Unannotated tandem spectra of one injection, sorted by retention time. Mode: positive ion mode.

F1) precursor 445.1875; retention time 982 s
389.114/1.000
335.118/0.583
271.149/0.361
241.162/0.206
333.024/0.149
215.075/0.132
279.076/0.130
428.998/0.107
353.123/0.090
159.004/0.050

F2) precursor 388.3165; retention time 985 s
371.236/1.000
269.213/0.548
370.325/0.299
333.189/0.209
328.147/0.093
344.096/0.069
255.291/0.063
303.157/0.062
352.006/0.047
207.110/0.041

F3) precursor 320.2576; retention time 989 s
320.256/1.000
302.184/0.752
138.142/0.488
288.238/0.310
238.251/0.307
203.219/0.115
166.175/0.104
303.154/0.076
220.216/0.047
287.288/0.047

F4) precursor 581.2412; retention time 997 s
525.179/1.000
581.242/0.494
393.085/0.244
469.117/0.211
337.023/0.144
122.071/0.053

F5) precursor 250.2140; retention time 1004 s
232.133/1.000
233.123/0.497
193.206/0.155
208.945/0.120
208.238/0.119
214.023/0.106
191.180/0.075
223.089/0.075
189.937/0.074
105.018/0.069

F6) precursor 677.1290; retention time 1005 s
659.157/1.000
617.117/0.361
515.219/0.285
592.292/0.231
632.481/0.218
647.139/0.200
660.318/0.180
621.211/0.175
491.283/0.155
619.308/0.153

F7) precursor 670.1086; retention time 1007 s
652.628/1.000
651.721/0.813
610.306/0.293
588.056/0.265
550.324/0.251
613.448/0.251
612.347/0.249
555.572/0.247
552.480/0.246
653.718/0.219

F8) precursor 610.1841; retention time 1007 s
355.069/1.000
221.084/0.285
285.009/0.268
299.061/0.161
149.045/0.153
281.050/0.145
239.095/0.127
400.984/0.104
415.035/0.095
418.993/0.061

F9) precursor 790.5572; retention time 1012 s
773.475/1.000
591.459/0.532
605.674/0.348
547.330/0.066
692.626/0.050

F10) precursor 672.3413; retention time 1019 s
655.380/1.000
672.334/0.355
654.301/0.274
612.326/0.125
627.816/0.085
614.463/0.081
637.424/0.081
587.370/0.079
586.601/0.058
582.311/0.057

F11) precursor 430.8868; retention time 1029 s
320.912/1.000
318.900/0.520
208.899/0.105
311.312/0.103
413.262/0.081
210.963/0.053

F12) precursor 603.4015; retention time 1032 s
603.404/1.000
518.260/0.341
543.214/0.146
585.336/0.137
545.433/0.104
559.090/0.097
574.828/0.091
572.883/0.079
544.254/0.073
529.271/0.070

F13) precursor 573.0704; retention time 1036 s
555.419/1.000
517.031/0.595
554.373/0.503
564.384/0.323
184.088/0.304
513.035/0.218
488.386/0.190
556.437/0.184
511.302/0.155
515.418/0.149

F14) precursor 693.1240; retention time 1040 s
675.519/1.000
184.077/0.405
674.621/0.329
517.269/0.323
676.488/0.253
633.298/0.186
634.404/0.178
518.343/0.166
647.335/0.155
648.648/0.147

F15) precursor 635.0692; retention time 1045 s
617.265/1.000
171.063/0.296
550.173/0.131
579.583/0.070
623.110/0.067
588.544/0.057
631.270/0.055
352.434/0.053
331.175/0.052
367.360/0.046

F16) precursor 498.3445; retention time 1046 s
184.073/1.000
104.107/0.565
185.077/0.382
186.077/0.314
105.110/0.161
366.020/0.063
338.026/0.062
480.333/0.055
125.000/0.045

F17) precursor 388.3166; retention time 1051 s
371.286/1.000
269.262/0.669
370.279/0.481
330.239/0.112
328.188/0.092
224.250/0.067
332.081/0.064
345.922/0.053
299.280/0.051
255.068/0.049

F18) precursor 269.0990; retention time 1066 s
251.157/1.000
233.177/0.303
227.182/0.093
237.201/0.081
169.115/0.055
209.083/0.053
252.062/0.052
156.998/0.040

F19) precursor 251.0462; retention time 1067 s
233.189/1.000
175.076/0.576
215.175/0.284
123.112/0.245
205.201/0.210
117.061/0.161
191.208/0.145
195.147/0.099
167.152/0.098
177.145/0.088

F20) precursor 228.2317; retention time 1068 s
210.117/1.000
211.165/0.795
193.120/0.338
168.219/0.291
192.202/0.254
128.103/0.205
172.220/0.132
107.928/0.085
170.061/0.071
187.017/0.065

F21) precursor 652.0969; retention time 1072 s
143.070/1.000
115.075/0.477
171.065/0.255
547.056/0.095

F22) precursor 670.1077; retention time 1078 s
651.591/1.000
652.506/0.658
613.370/0.460
660.790/0.445
614.299/0.328
642.660/0.280
524.404/0.272
441.247/0.270
658.552/0.252
649.258/0.241

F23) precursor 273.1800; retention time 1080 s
255.156/1.000
203.184/0.616
201.116/0.240
229.077/0.198
161.172/0.197
211.958/0.191
245.178/0.170
180.970/0.138
270.314/0.138
241.201/0.130

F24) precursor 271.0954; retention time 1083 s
271.092/1.000
231.921/0.022
243.061/0.012
241.916/0.008
181.033/0.006
196.048/0.005

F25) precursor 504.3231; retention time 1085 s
487.302/1.000
461.343/0.252
363.243/0.150
486.396/0.114
487.931/0.062

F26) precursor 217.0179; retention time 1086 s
157.157/1.000
199.171/0.470
173.087/0.388
155.055/0.307
175.785/0.171
158.040/0.149
143.160/0.079
115.011/0.078
147.177/0.067
111.152/0.059

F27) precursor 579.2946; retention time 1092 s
465.174/1.000
523.297/0.353
441.366/0.189
561.434/0.141
549.269/0.108
521.425/0.105
391.068/0.089
409.145/0.076
519.458/0.062
562.358/0.060

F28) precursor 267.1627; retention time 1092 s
267.163/1.000
224.978/0.135
227.925/0.082
237.921/0.020
98.984/0.017
179.035/0.009
169.085/0.009
185.132/0.007
209.915/0.007
147.044/0.006

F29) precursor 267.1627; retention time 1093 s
249.126/1.000
211.063/0.416
221.195/0.278
231.210/0.200
122.980/0.147
169.134/0.143
239.205/0.126
209.192/0.116
250.051/0.108
155.131/0.108

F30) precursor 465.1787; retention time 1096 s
433.173/1.000
387.182/0.743
409.114/0.609
447.341/0.135
446.419/0.074
259.072/0.054

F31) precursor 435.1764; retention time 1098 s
224.978/1.000
98.984/0.482
229.002/0.243
183.041/0.202
435.176/0.172
165.031/0.088
433.161/0.074
223.978/0.067
210.950/0.058
117.010/0.042

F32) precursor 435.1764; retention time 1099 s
322.888/1.000
379.057/0.537
228.920/0.461
320.892/0.349
324.851/0.277
433.202/0.234
417.205/0.121
210.889/0.080

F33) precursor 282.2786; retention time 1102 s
264.222/1.000
265.212/0.637
252.229/0.630
211.221/0.113
212.070/0.077
247.289/0.069
205.169/0.049
246.077/0.048
151.076/0.044
179.109/0.043

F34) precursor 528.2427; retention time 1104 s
353.135/1.000
511.187/0.811
195.144/0.417
510.255/0.301
283.184/0.105
297.064/0.055
125.045/0.048

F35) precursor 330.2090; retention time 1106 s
270.249/1.000
313.143/0.863
312.252/0.812
271.094/0.434
253.944/0.255
141.129/0.243
288.148/0.143
295.330/0.127
207.165/0.125
269.286/0.124

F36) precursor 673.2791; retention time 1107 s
561.156/1.000
331.085/0.644
505.093/0.501
198.992/0.295
387.148/0.243
617.218/0.198
275.022/0.094
449.032/0.078
239.047/0.074
349.096/0.048

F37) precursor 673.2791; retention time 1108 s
617.243/1.000
561.194/0.060

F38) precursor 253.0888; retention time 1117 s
235.109/1.000
211.027/0.634
192.980/0.518
195.095/0.385
217.235/0.248
177.075/0.194
207.120/0.189
175.007/0.157
197.166/0.130
221.258/0.080

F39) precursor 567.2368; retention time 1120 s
509.278/1.000
285.173/0.284
277.184/0.208
267.163/0.190
295.194/0.181
308.225/0.084
338.234/0.081
184.073/0.055
429.317/0.044

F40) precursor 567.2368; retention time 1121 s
509.304/1.000
549.346/0.177
548.387/0.045

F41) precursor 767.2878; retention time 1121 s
433.119/1.000
767.289/0.775
399.078/0.545
415.108/0.237
273.180/0.193
417.088/0.058

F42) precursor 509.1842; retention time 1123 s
453.124/1.000
368.276/0.671
183.996/0.115
367.258/0.066
491.250/0.055

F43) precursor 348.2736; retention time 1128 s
331.251/1.000
330.312/0.706
136.137/0.656
288.154/0.631
154.182/0.414
243.946/0.411
208.092/0.376
306.159/0.351
340.245/0.332
300.202/0.319

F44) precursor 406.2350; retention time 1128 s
178.027/1.000
162.009/0.917
179.035/0.490
137.001/0.359
163.004/0.256
138.993/0.126
120.982/0.089

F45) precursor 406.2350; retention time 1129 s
177.991/1.000
161.976/0.359
388.319/0.168
179.066/0.125
137.010/0.101
360.131/0.069
396.997/0.067
389.462/0.061
391.198/0.051
364.285/0.047

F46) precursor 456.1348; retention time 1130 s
399.077/1.000
433.119/0.469
417.088/0.122
359.046/0.047

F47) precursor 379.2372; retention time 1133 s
323.058/1.000
362.326/0.434
285.286/0.259
319.159/0.230
267.145/0.218
185.227/0.202
348.164/0.190
334.329/0.185
135.136/0.156
229.267/0.148

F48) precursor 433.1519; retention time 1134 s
377.094/1.000
335.152/0.972
320.960/0.304
279.085/0.230
271.152/0.112
322.997/0.103
215.137/0.090
245.025/0.069
223.073/0.041

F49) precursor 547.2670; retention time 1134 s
491.315/1.000
529.383/0.829
530.420/0.715
319.273/0.288
489.460/0.198
506.072/0.196
490.455/0.186
503.305/0.174
471.375/0.170
512.447/0.155

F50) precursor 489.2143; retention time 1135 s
377.091/1.000
321.028/0.660
489.216/0.299
433.153/0.191
147.020/0.174
165.031/0.054
117.010/0.042

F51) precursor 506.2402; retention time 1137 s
489.220/1.000
488.249/0.350
365.335/0.319
250.235/0.216
458.158/0.058
251.190/0.055

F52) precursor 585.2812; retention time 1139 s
567.231/1.000
568.332/0.672
356.193/0.556
357.046/0.328
391.262/0.241
529.126/0.238
527.336/0.236
525.349/0.215
576.326/0.213
371.317/0.211

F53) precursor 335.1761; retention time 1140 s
279.079/1.000
243.147/0.425
271.221/0.285
222.983/0.190
277.190/0.139
215.171/0.094
317.329/0.084
281.117/0.072
213.135/0.057
283.290/0.044

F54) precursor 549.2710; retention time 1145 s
531.510/1.000
462.354/0.596
444.333/0.583
530.853/0.529
461.357/0.490
489.220/0.359
433.226/0.300
443.246/0.266
540.514/0.228
184.058/0.216

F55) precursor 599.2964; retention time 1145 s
470.316/1.000
581.432/0.990
590.437/0.584
526.295/0.468
539.217/0.461
582.233/0.396
273.068/0.195
563.371/0.188
413.244/0.168
569.331/0.149

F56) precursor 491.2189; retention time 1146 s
491.220/1.000
379.096/0.891
378.094/0.506
435.160/0.376
323.034/0.262
322.031/0.204
321.026/0.100
377.093/0.092
184.073/0.081
413.827/0.040

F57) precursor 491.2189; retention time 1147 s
435.211/1.000
379.107/0.432
434.182/0.290
378.056/0.195
433.494/0.082
473.350/0.070
377.129/0.040

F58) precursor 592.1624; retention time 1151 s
551.131/1.000
536.097/0.342
574.464/0.101
495.091/0.091
575.447/0.050

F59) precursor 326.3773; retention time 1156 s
326.378/1.000
266.988/0.006
285.173/0.005

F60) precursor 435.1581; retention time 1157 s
435.159/1.000
98.984/0.439
210.950/0.137
379.096/0.093
224.978/0.065
212.947/0.044
208.953/0.042
247.002/0.040
323.034/0.035
244.997/0.034

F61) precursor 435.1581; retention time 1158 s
379.107/1.000
322.935/0.927
337.189/0.334
324.907/0.287
320.930/0.249
378.182/0.217
417.260/0.131
210.938/0.113
335.245/0.092
322.019/0.091

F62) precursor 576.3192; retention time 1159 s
433.146/1.000
559.435/0.988
558.486/0.422
184.060/0.330
531.341/0.298
491.053/0.173
427.326/0.150
401.289/0.103
557.701/0.094
413.379/0.093

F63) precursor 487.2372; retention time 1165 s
235.109/1.000
281.070/0.706
487.236/0.428
217.098/0.337
375.171/0.060

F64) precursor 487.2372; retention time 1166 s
281.023/1.000
235.045/0.548
431.279/0.154
217.009/0.050

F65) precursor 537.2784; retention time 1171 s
399.138/1.000
520.125/0.523
295.075/0.438
519.309/0.240
193.071/0.219
417.200/0.202
297.131/0.194
504.078/0.180
313.120/0.166
321.075/0.128

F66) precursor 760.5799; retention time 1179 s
743.544/1.000
547.294/0.352
184.007/0.297
742.363/0.091
505.145/0.071
699.699/0.047
575.628/0.043

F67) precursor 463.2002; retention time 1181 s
257.033/1.000
463.200/0.548
193.062/0.452
163.052/0.188
177.067/0.106
179.047/0.097
161.036/0.080
211.073/0.076
197.057/0.048

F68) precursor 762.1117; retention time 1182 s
198.112/1.000
170.117/0.389
184.073/0.258
647.049/0.093

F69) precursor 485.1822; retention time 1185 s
104.119/1.000
467.420/0.762
105.089/0.393
468.364/0.347
425.190/0.305
466.399/0.255
476.133/0.139
453.189/0.125
423.079/0.118
278.796/0.116

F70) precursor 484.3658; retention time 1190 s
104.107/1.000
484.366/0.801
105.110/0.377
184.073/0.118
185.077/0.052
106.111/0.048

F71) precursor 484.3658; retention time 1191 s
104.056/1.000
467.337/0.434
105.087/0.329
466.373/0.224
106.071/0.066
423.287/0.065
424.298/0.055
422.300/0.049
465.548/0.044

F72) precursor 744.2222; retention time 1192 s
717.248/1.000
659.180/0.233
641.279/0.202
184.033/0.152
685.401/0.125
726.524/0.115
603.839/0.109
727.552/0.106
725.569/0.106
734.739/0.102

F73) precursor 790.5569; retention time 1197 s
605.521/1.000
772.524/0.250
731.403/0.160
773.655/0.155
591.391/0.135
688.183/0.097
732.532/0.097
728.549/0.080
703.254/0.068
648.743/0.058

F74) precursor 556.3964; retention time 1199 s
104.107/1.000
184.073/0.344
556.396/0.112

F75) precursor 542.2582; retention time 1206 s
367.185/1.000
525.285/0.682
209.126/0.547
524.456/0.192
283.179/0.189
215.072/0.082
311.213/0.075
297.100/0.069
482.274/0.057
533.673/0.051

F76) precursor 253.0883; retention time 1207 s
235.171/1.000
210.989/0.865
194.990/0.682
193.020/0.274
217.225/0.236
176.993/0.224
207.218/0.189
151.071/0.095
197.091/0.076
169.052/0.075

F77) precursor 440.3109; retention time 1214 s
268.291/1.000
266.284/0.784
422.293/0.691
286.301/0.607
267.287/0.429
284.294/0.296
366.266/0.213
285.298/0.199

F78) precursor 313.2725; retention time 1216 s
193.045/1.000
295.213/0.993
183.049/0.631
205.011/0.528
253.180/0.523
85.119/0.433
257.073/0.301
211.189/0.297
281.282/0.287
201.121/0.267

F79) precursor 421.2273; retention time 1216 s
365.166/1.000
267.287/0.234
266.284/0.093
309.104/0.048

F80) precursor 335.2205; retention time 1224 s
317.287/1.000
233.031/0.720
85.099/0.383
149.074/0.335
318.398/0.221
291.230/0.172
195.240/0.163
181.089/0.145
275.080/0.144
265.248/0.131

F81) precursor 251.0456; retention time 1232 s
233.124/1.000
174.987/0.672
149.086/0.156
191.235/0.110
215.081/0.104
117.084/0.096
163.126/0.089
123.070/0.083
234.126/0.082
209.109/0.073

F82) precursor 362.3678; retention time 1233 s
362.369/1.000
120.089/0.186
119.085/0.173
121.092/0.050
241.272/0.045
242.275/0.044
240.269/0.013
244.293/0.008

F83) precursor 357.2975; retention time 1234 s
296.294/1.000
287.006/0.477
115.039/0.151
316.857/0.146
285.009/0.112
286.010/0.085
288.008/0.059
267.967/0.051
268.996/0.048

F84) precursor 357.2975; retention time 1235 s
268.996/1.000
296.248/0.751
339.093/0.194
267.001/0.179
267.973/0.175
270.035/0.071
287.054/0.068
340.128/0.052
341.049/0.051
322.371/0.043

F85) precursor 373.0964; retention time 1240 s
284.266/1.000
283.262/0.558
287.006/0.463
357.067/0.326
285.009/0.091
187.095/0.069
268.995/0.056
373.101/0.052
286.008/0.050

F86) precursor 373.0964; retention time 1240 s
357.059/1.000
283.267/0.340
284.234/0.130

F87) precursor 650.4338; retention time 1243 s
183.971/1.000
530.432/0.126
632.452/0.097
633.534/0.081
589.337/0.042

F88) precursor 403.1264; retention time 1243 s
283.263/1.000
284.266/0.346
267.268/0.091

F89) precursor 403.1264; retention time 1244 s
283.217/1.000
284.282/0.192
385.423/0.112
384.732/0.063
267.247/0.060

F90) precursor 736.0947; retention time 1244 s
184.073/1.000
185.076/0.232
157.090/0.070
498.503/0.061
194.007/0.061
437.333/0.056
147.080/0.055
125.002/0.054
135.010/0.054

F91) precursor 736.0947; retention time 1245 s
719.278/1.000
718.535/0.959
717.544/0.827
679.414/0.546
184.044/0.374
704.472/0.327
692.127/0.322
651.587/0.310
727.234/0.307
637.575/0.306

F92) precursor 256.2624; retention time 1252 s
238.145/1.000
239.161/0.398
220.235/0.298
196.112/0.226
214.082/0.144
200.187/0.095
221.157/0.092
215.096/0.090
196.952/0.084
228.126/0.079

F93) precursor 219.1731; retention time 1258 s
201.097/1.000
163.144/0.509
203.138/0.459
177.104/0.329
159.068/0.282
135.056/0.261
149.173/0.178
177.971/0.116
156.995/0.077
202.111/0.066

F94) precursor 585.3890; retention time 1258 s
220.177/1.000
219.174/0.908
221.180/0.383
133.086/0.051

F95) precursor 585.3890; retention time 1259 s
220.104/1.000
219.094/0.789
568.453/0.632
221.107/0.344
567.350/0.278
371.259/0.054

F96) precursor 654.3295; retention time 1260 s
598.414/1.000
637.358/0.655
636.603/0.306
369.215/0.164
635.760/0.162
554.457/0.148
623.279/0.106
508.480/0.106
595.989/0.101
581.245/0.090

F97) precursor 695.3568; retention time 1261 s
610.361/1.000
686.280/0.440
677.468/0.277
687.005/0.202
678.456/0.170
635.407/0.132
636.487/0.082
597.519/0.078
445.111/0.069
611.099/0.067

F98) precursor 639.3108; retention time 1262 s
583.248/1.000
527.185/0.331
582.245/0.215
526.183/0.156
639.311/0.146
394.089/0.091
395.091/0.072
393.086/0.046

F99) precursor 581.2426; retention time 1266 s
581.243/1.000
525.180/0.611
393.087/0.205
526.184/0.107
337.024/0.099
469.118/0.090

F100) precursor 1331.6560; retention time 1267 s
1331.656/1.000
1275.912/0.610
1096.998/0.508
1283.738/0.295
1091.486/0.217
981.981/0.209
819.923/0.203
1019.349/0.192
1291.504/0.186
1328.088/0.174

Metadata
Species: Homo sapiens
Mass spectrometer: LTQ Orbitrap Velos
Method: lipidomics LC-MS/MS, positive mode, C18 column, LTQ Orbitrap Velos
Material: cultured lung cells, lipid extract
Strain: Calu-3
Time: 36 h
Treatment: pandemic H1N1 influenza virus (Cal04)
Extract: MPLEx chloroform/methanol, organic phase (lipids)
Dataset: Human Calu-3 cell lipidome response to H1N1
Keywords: omics, lipidomics, H7N9
